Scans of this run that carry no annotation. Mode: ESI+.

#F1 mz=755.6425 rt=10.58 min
# HIGH (33-100%)
755.6453
# MID (8-33%)
59.0642
# LOW (0-8%)
369.3567, 482.3743, 510.4468

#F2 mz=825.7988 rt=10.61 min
# HIGH (33-100%)
551.5027, 552.5054
# LOW (0-8%)
239.2391, 523.4696, 524.4731, 579.5363, 580.5373

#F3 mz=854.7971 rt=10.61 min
# HIGH (33-100%)
854.7954
# MID (8-33%)
553.5092, 554.5106, 555.5132, 578.5229, 579.5245, 580.5273, 581.5285
# LOW (0-8%)
552.5049, 577.5157

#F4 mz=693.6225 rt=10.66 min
# HIGH (33-100%)
370.3543, 371.3593, 372.3619, 693.6234
# MID (8-33%)
369.3543
# LOW (0-8%)
161.1335, 162.1378, 176.1534, 245.2205, 676.5993

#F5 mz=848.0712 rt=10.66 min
# HIGH (33-100%)
549.4854, 575.5019, 577.5154
# MID (8-33%)
550.4927, 551.5049, 574.4800, 574.5040, 576.5038, 603.5227, 830.7404

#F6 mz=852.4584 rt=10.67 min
# HIGH (33-100%)
552.5059, 553.5092, 577.5180, 578.5215, 579.5246
# MID (8-33%)
551.5020
# LOW (0-8%)
239.2366, 550.4907, 580.5358, 835.7665

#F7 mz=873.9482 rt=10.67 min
# HIGH (33-100%)
574.4887, 575.5023, 576.5064, 578.5205, 600.5060, 856.7416
# MID (8-33%)
551.5019, 577.5179, 599.5038, 602.5202

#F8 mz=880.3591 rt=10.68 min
# HIGH (33-100%)
578.5202, 579.5233, 580.5268, 605.5397, 606.5421
# MID (8-33%)
577.5148, 581.5327, 603.5306, 604.5366, 607.5461

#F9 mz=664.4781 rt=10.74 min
# HIGH (33-100%)
369.3489
# MID (8-33%)
647.5389
# LOW (0-8%)
175.1460, 179.1802, 233.2231, 257.2174, 552.3257, 608.3997, 629.5034, 629.5308

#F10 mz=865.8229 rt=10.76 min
# HIGH (33-100%)
565.5157, 566.5199, 577.5165, 578.5208, 591.5311, 592.5360
# MID (8-33%)
563.5024, 564.5011, 606.5499
# LOW (0-8%)
552.5060

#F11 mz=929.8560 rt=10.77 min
# HIGH (33-100%)
606.5491, 628.5349, 629.5450, 630.5495, 912.8044
# MID (8-33%)
604.5341, 605.5465, 627.5319, 632.5660, 656.5668

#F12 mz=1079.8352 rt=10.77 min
# HIGH (33-100%)
195.0346
# LOW (0-8%)
116.9682, 184.0748, 602.5261, 605.5507, 606.5581, 628.5258, 630.5587, 632.5560, 1019.9402

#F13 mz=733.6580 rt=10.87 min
# HIGH (33-100%)
733.6595
# MID (8-33%)
59.0632, 184.0728
# LOW (0-8%)
370.3584, 412.4085

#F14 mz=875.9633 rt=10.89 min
# HIGH (33-100%)
575.5005, 576.5034, 577.5139, 578.5198, 601.5142, 602.5189
# MID (8-33%)
603.5316, 604.5377, 858.7564
# LOW (0-8%)
263.2376

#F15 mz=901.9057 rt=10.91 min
# HIGH (33-100%)
601.5172, 602.5195, 604.5355
# MID (8-33%)
577.5148, 578.5264, 602.6212, 603.5348, 628.5398, 882.7460, 884.7693

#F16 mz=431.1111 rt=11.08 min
# HIGH (33-100%)
195.0357, 237.0832
# MID (8-33%)
116.9679, 431.1121
# LOW (0-8%)
134.9783

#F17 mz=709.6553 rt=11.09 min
# HIGH (33-100%)
59.0626, 709.6597
# LOW (0-8%)
195.0365, 369.3572, 410.3741, 594.5332, 649.5880, 692.4007, 692.4954, 707.4141

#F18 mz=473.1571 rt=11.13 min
# HIGH (33-100%)
195.0356, 237.0825
# MID (8-33%)
116.9672, 473.1601
# LOW (0-8%)
134.9789, 152.9895, 279.0913, 279.1062, 390.9766

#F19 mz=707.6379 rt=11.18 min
# HIGH (33-100%)
707.6409
# MID (8-33%)
59.0631, 648.5608
# LOW (0-8%)
184.0738, 195.0327, 235.2450, 383.3524, 648.5792, 689.5097

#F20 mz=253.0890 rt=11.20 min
# HIGH (33-100%)
59.0633, 116.9685, 195.0366
# MID (8-33%)
253.0889
# LOW (0-8%)
88.9374, 114.9522, 134.9787, 152.9880, 193.0031

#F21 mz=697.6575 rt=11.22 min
# HIGH (33-100%)
398.3860, 697.6578
# MID (8-33%)
59.0627, 397.3836, 582.5446, 662.6066
# LOW (0-8%)
369.3603, 397.4030, 580.5368, 680.4207

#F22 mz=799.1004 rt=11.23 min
# HIGH (33-100%)
217.0177, 411.0460
# MID (8-33%)
605.0736, 799.1014
# LOW (0-8%)
393.0365, 587.0553

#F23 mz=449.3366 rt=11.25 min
# HIGH (33-100%)
59.0632, 449.3369
# MID (8-33%)
195.0360, 196.0408
# LOW (0-8%)
197.0410, 217.0220, 255.0945, 389.0194, 430.9155, 432.2584

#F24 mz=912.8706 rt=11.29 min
# HIGH (33-100%)
610.5707, 912.8718
# MID (8-33%)
608.5657, 609.5720, 611.5770
# LOW (0-8%)
343.3058, 607.5659

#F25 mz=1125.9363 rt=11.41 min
# HIGH (33-100%)
429.3718
# MID (8-33%)
1125.9260
# LOW (0-8%)
165.0911, 195.0319, 195.0424, 1058.7905, 1095.9180

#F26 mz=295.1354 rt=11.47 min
# HIGH (33-100%)
116.9685, 195.0363, 237.0829
# LOW (0-8%)
59.0640, 88.9376, 114.9516, 134.9782, 152.9902, 295.1373

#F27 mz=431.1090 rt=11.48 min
# HIGH (33-100%)
195.0361, 237.0833
# MID (8-33%)
116.9688, 431.1152
# LOW (0-8%)
134.9786, 152.9864

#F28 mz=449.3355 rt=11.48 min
# HIGH (33-100%)
59.0633, 449.3321
# MID (8-33%)
195.0359, 197.0457
# LOW (0-8%)
196.0369, 238.9941, 255.0921, 301.1308, 368.3252, 431.3088

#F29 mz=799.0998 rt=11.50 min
# HIGH (33-100%)
217.0175, 411.0458
# MID (8-33%)
605.0729, 799.1030
# LOW (0-8%)
393.0305, 587.0587, 781.0936

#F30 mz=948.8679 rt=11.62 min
# HIGH (33-100%)
649.5892, 651.6030, 948.8721
# MID (8-33%)
369.3507, 650.5961, 675.6249
# LOW (0-8%)
577.5194, 647.5728, 648.5787, 677.6390

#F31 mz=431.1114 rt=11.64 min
# HIGH (33-100%)
195.0362, 237.0834
# MID (8-33%)
116.9684, 431.1123
# LOW (0-8%)
134.9794, 152.9908

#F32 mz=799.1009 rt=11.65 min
# HIGH (33-100%)
217.0181, 411.0457
# MID (8-33%)
605.0731, 799.1028
# LOW (0-8%)
393.0341, 587.0665

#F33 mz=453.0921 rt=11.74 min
# HIGH (33-100%)
259.0651
# MID (8-33%)
217.0167, 453.0905
# LOW (0-8%)
277.0875

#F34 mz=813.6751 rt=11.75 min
# HIGH (33-100%)
813.6790
# MID (8-33%)
184.0732
# LOW (0-8%)
124.9994, 577.4965, 627.5306, 628.5530, 778.6190, 811.0758

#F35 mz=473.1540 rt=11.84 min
# HIGH (33-100%)
195.0361, 237.0829
# MID (8-33%)
116.9681, 279.0924, 473.1598
# LOW (0-8%)
134.9802, 152.9883, 390.9729, 412.9631, 413.0799

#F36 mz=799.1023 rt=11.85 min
# HIGH (33-100%)
217.0181, 411.0458
# MID (8-33%)
605.0720, 799.1021
# LOW (0-8%)
393.0388, 587.0611, 781.0805, 781.7698

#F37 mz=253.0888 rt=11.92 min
# HIGH (33-100%)
59.0634, 116.9686, 195.0366
# MID (8-33%)
253.0895
# LOW (0-8%)
88.9376, 114.9529, 134.9788, 152.9893

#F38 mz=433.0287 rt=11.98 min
# HIGH (33-100%)
238.9994, 433.0286
# MID (8-33%)
195.0360, 217.0183, 237.0829, 238.0854, 239.0883, 314.9868
# LOW (0-8%)
196.0399, 197.0403

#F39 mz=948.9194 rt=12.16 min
# HIGH (33-100%)
649.6439, 675.6603, 948.9259
# MID (8-33%)
577.5139, 931.9052
# LOW (0-8%)
369.3523, 603.5212, 605.5439, 647.6385, 677.6831

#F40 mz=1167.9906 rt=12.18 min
# HIGH (33-100%)
429.3705, 1167.9938
# MID (8-33%)
445.3669
# LOW (0-8%)
289.2897, 369.3499, 430.3791, 487.4253, 503.4198, 721.6269, 1109.9418

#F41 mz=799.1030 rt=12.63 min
# HIGH (33-100%)
217.0180, 411.0462
# MID (8-33%)
605.0737, 799.1017
# LOW (0-8%)
393.0367, 587.0612

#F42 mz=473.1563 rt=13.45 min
# HIGH (33-100%)
195.0357, 237.0831
# MID (8-33%)
116.9680, 279.0931, 473.1574
# LOW (0-8%)
134.9789, 152.9872, 390.9810, 412.9553, 413.0434

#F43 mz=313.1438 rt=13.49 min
# HIGH (33-100%)
91.0550, 149.0238, 313.1431
# MID (8-33%)
59.0624, 205.0858, 269.0355
# LOW (0-8%)
105.0288, 121.0303, 226.9860, 296.2025

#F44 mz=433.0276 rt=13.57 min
# HIGH (33-100%)
238.9996, 433.0275
# MID (8-33%)
195.0360, 217.0193, 238.0835, 239.0889, 372.9438
# LOW (0-8%)
197.0438, 237.0803, 314.9854

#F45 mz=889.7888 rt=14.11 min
# HIGH (33-100%)
889.7945
# MID (8-33%)
804.5457
# LOW (0-8%)
59.0625, 604.5242, 745.4857, 807.5500

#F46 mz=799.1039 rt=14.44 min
# HIGH (33-100%)
217.0175, 411.0456
# MID (8-33%)
605.0743, 799.1008
# LOW (0-8%)
393.0363, 587.0590, 781.0848

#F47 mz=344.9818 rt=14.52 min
# HIGH (33-100%)
262.9809, 328.0794, 344.9838
# MID (8-33%)
59.0635, 104.9936, 181.0149
# LOW (0-8%)
199.0250, 229.0853, 284.9786, 327.0735

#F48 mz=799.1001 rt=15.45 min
# HIGH (33-100%)
217.0179, 411.0465
# MID (8-33%)
605.0746, 799.1013
# LOW (0-8%)
393.0386, 587.0599, 781.0831

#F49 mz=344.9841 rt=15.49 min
# HIGH (33-100%)
262.9812, 328.0812, 344.9843
# MID (8-33%)
59.0625, 104.9936, 181.0152
# LOW (0-8%)
180.9791, 199.0238, 220.9722, 241.0705

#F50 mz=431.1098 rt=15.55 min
# HIGH (33-100%)
195.0358, 237.0829
# MID (8-33%)
116.9683, 431.1095
# LOW (0-8%)
134.9785, 152.9901

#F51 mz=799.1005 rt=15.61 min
# HIGH (33-100%)
217.0180, 411.0464
# MID (8-33%)
605.0743, 799.1022
# LOW (0-8%)
393.0350, 587.0618, 781.0810

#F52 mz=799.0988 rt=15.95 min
# HIGH (33-100%)
217.0177, 411.0460
# MID (8-33%)
605.0724, 799.1009
# LOW (0-8%)
393.0336, 587.0563, 781.0859

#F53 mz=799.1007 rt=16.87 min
# HIGH (33-100%)
217.0183, 411.0473
# MID (8-33%)
605.0748, 799.1019
# LOW (0-8%)
393.0352, 587.0597, 781.0869

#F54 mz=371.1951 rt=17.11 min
# HIGH (33-100%)
116.9680, 195.0360
# MID (8-33%)
59.0630, 232.9830, 268.9501, 310.9958, 329.0072, 353.0431, 371.1955
# LOW (0-8%)
293.0041

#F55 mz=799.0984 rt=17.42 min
# HIGH (33-100%)
217.0178, 411.0463
# MID (8-33%)
587.0577, 605.0737, 799.0991
# LOW (0-8%)
393.0375, 781.0774

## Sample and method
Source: Homo sapiens
Study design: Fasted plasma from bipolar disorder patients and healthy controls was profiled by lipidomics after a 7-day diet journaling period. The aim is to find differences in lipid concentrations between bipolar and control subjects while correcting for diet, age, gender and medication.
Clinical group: bipolar disorder (type I)
Method: positive mode QTOF
Material: fasted plasma
Dataset: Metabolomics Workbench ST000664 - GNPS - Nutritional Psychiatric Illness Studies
